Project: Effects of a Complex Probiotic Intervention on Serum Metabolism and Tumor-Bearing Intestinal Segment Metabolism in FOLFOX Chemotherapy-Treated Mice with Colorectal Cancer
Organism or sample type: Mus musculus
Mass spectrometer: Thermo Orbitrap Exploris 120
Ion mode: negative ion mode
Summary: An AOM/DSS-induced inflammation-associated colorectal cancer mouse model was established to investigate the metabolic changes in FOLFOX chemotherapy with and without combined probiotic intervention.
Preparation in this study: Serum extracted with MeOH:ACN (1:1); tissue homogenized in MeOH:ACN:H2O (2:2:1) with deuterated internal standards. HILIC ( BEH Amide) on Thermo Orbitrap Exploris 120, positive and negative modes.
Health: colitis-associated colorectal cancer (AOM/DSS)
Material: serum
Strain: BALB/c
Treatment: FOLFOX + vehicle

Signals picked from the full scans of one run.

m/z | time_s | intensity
587.474 | 202 | 1.0e6
939.446 | 202 | 9.5e5
763.459 | 202 | 9.2e5
980.447 | 202 | 9.2e5
1032.927 | 202 | 8.4e5
782.954 | 202 | 7.5e5
898.444 | 202 | 6.2e5
857.442 | 202 | 6.2e5
648.471 | 202 | 5.2e5
1048.958 | 202 | 4.8e5
677.493 | 202 | 4.6e5
594.988 | 203 | 1.8e6
580.057 | 203 | 1.8e6
688.971 | 203 | 1.6e6
647.969 | 203 | 1.5e6
856.941 | 203 | 1.5e6
815.939 | 203 | 1.1e6
545.971 | 203 | 1.1e6
950.924 | 203 | 1.0e6
606.968 | 203 | 9.9e5
884.952 | 203 | 9.5e5
991.926 | 203 | 9.0e5
966.955 | 203 | 8.8e5
802.950 | 203 | 7.3e5
741.951 | 203 | 7.2e5
700.951 | 203 | 6.9e5
389.999 | 203 | 6.3e5
595.489 | 203 | 5.7e5
823.954 | 203 | 5.7e5
689.473 | 203 | 5.3e5
720.948 | 203 | 4.4e5
101.024 | 203 | 4.0e5
681.458 | 203 | 3.9e5
962.905 | 203 | 3.9e5
546.472 | 203 | 3.1e5
253.216 | 203 | 2.7e5
532.981 | 203 | 2.1e6
143.991 | 203 | 2.1e6
639.954 | 203 | 1.0e6
598.953 | 203 | 1.0e6
252.045 | 203 | 9.9e5
565.967 | 203 | 9.6e5
868.922 | 203 | 9.4e5
774.938 | 203 | 9.1e5
733.937 | 203 | 8.1e5
909.923 | 203 | 7.0e5
659.950 | 203 | 5.4e5
604.015 | 203 | 5.3e5
692.936 | 203 | 4.4e5
827.921 | 203 | 4.2e5
607.470 | 203 | 2.9e5
794.935 | 203 | 2.9e5
538.046 | 203 | 2.8e5
522.015 | 203 | 2.7e5
651.934 | 203 | 2.3e5
734.440 | 203 | 2.0e5
622.078 | 204 | 2.1e6
728.042 | 204 | 2.0e6
564.037 | 204 | 1.5e6
215.039 | 204 | 1.4e6
810.045 | 204 | 1.2e6
704.081 | 204 | 1.2e6
892.048 | 204 | 7.0e5
750.023 | 204 | 5.9e5
745.500 | 204 | 4.4e5
622.496 | 204 | 4.4e5
832.026 | 204 | 4.1e5
663.497 | 204 | 3.8e5
179.037 | 204 | 3.1e5
715.491 | 204 | 3.0e5
810.465 | 204 | 2.2e5
179.055 | 204 | 2.0e5
646.039 | 205 | 2.2e6
480.055 | 205 | 2.0e6
234.046 | 205 | 1.8e6
398.052 | 205 | 1.8e6
316.049 | 205 | 1.7e6
152.043 | 205 | 1.5e6
562.057 | 205 | 1.5e6
482.034 | 205 | 7.9e5
668.021 | 205 | 7.6e5
586.019 | 205 | 3.8e5
112.051 | 205 | 3.6e5
87.008 | 205 | 2.9e5
592.486 | 205 | 2.8e5
155.001 | 205 | 2.7e5
674.489 | 205 | 2.6e5
274.039 | 205 | 2.4e5
269.247 | 205 | 1.7e5
590.965 | 205 | 1.5e5
645.467 | 205 | 1.4e5
196.993 | 205 | 8.6e5
232.924 | 205 | 5.5e5
191.019 | 205 | 4.4e5
103.040 | 205 | 3.8e5
173.957 | 205 | 2.9e5
129.019 | 205 | 2.9e5
154.947 | 205 | 2.8e5
75.008 | 205 | 2.5e5
232.978 | 205 | 2.5e5
163.024 | 205 | 2.4e5
577.946 | 205 | 2.2e5
724.913 | 205 | 1.8e5
219.175 | 205 | 1.6e5
113.024 | 205 | 1.5e5
145.014 | 205 | 1.3e5
283.067 | 205 | 1.0e5
119.035 | 205 | 7.7e4
450.978 | 206 | 1.3e6
368.975 | 206 | 8.9e5
704.916 | 206 | 4.2e5
101.980 | 206 | 2.7e5
638.945 | 206 | 2.7e5
112.985 | 206 | 2.4e5
745.917 | 206 | 2.3e5
557.951 | 206 | 2.2e5
610.933 | 206 | 2.1e5
671.931 | 206 | 1.7e5
524.966 | 206 | 1.6e5
765.915 | 206 | 1.3e5
194.905 | 206 | 1.3e5
798.899 | 206 | 1.2e5
757.898 | 206 | 1.2e5
599.956 | 206 | 1.2e5
716.897 | 206 | 1.2e5
246.980 | 207 | 2.2e6
516.950 | 207 | 4.7e5
622.914 | 207 | 2.7e5
556.942 | 207 | 1.9e5
663.915 | 207 | 1.7e5
810.880 | 207 | 1.4e5
569.932 | 207 | 1.3e5
769.879 | 207 | 1.3e5
675.896 | 207 | 1.2e5
728.877 | 207 | 1.2e5
474.939 | 207 | 1.1e5
826.911 | 207 | 1.1e5
536.946 | 207 | 1.0e5
654.890 | 207 | 1.0e5
744.909 | 207 | 9.2e4
777.896 | 207 | 8.6e4
634.894 | 207 | 8.3e4
781.860 | 207 | 5.8e4
940.808 | 207 | 5.1e4
760.856 | 207 | 4.8e4
220.118 | 207 | 7.3e5
286.972 | 207 | 6.0e5
434.947 | 207 | 3.4e5
146.082 | 207 | 3.0e5
352.944 | 207 | 2.8e5
630.929 | 207 | 1.4e5
183.027 | 207 | 1.2e5
695.892 | 207 | 1.1e5
347.032 | 207 | 1.1e5
540.911 | 207 | 1.0e5
589.928 | 207 | 1.0e5
124.040 | 207 | 9.9e4
834.842 | 207 | 9.7e4
601.908 | 207 | 8.6e4
916.844 | 207 | 7.1e4
687.876 | 207 | 6.9e4
580.903 | 207 | 6.5e4
458.908 | 207 | 6.4e4
748.876 | 207 | 6.2e4
507.925 | 207 | 5.8e4
344.957 | 207 | 5.6e4
752.839 | 207 | 5.2e4
1063.811 | 207 | 4.5e4
801.858 | 207 | 4.5e4
572.888 | 207 | 4.3e4
376.905 | 207 | 3.7e4
217.002 | 208 | 6.5e5
204.970 | 208 | 3.7e5
284.267 | 208 | 3.3e5
156.990 | 208 | 2.4e5
201.025 | 208 | 1.8e5
270.941 | 208 | 1.5e5
581.912 | 208 | 1.4e5
392.937 | 208 | 1.1e5
100.985 | 208 | 8.9e4
310.934 | 208 | 8.0e4
548.927 | 208 | 7.4e4
102.056 | 208 | 6.0e4
613.889 | 208 | 5.4e4
981.809 | 208 | 5.4e4
842.858 | 208 | 4.5e4
858.804 | 208 | 4.2e4
699.857 | 208 | 2.8e4
928.824 | 208 | 2.7e4
171.065 | 209 | 3.9e5
528.931 | 209 | 1.1e5
131.034 | 209 | 1.1e5
127.076 | 209 | 7.6e4
789.878 | 209 | 5.0e4
793.841 | 209 | 3.9e4
228.931 | 209 | 3.2e4
87.045 | 209 | 2.4e4
217.107 | 209 | 3.0e5
164.977 | 209 | 6.1e4
875.843 | 209 | 4.9e4
